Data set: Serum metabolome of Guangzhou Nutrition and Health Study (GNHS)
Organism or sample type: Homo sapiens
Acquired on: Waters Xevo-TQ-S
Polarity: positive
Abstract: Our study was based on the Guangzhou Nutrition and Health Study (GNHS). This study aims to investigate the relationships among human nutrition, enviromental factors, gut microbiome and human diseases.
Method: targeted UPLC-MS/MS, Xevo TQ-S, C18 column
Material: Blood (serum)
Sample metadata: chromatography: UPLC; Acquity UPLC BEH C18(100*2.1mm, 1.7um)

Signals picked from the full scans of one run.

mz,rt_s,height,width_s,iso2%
423.300,430,3.2e4,3,-
323.000,433,2.2e3,1,-
323.000,443,9.8e3,2,-
423.300,445,2.0e4,3,-
323.000,446,5.6e3,1,-
459.200,448,4.7e3,2,-
426.300,453,3.9e4,2,-
323.000,454,7.6e3,1,-
459.200,455,3.5e3,1,-
286.000,455,1.4e5,4,-
423.300,456,1.2e4,3,-
323.000,457,9.3e3,2,-
286.000,461,6.2e3,3,-
459.200,466,4.1e5,3,-
426.300,467,2.3e7,3,-
423.300,467,7.0e6,3,-
323.000,476,4.5e3,1,-
459.200,479,5.7e3,2,-
190.000,482,1.4e5,5,-
286.000,488,1.6e5,3,-
423.300,488,1.3e4,1,-
426.300,491,1.6e4,1,-
323.000,493,1.1e4,2,-
426.300,495,6.5e3,3,-
286.000,499,8.3e3,3,-
423.300,501,5.5e3,2,-
426.300,503,8.5e3,1,-
323.000,515,1.7e4,1,-
286.000,523,3.8e3,5,-
426.300,533,1.7e3,2,-
459.200,537,8.4e3,2,-
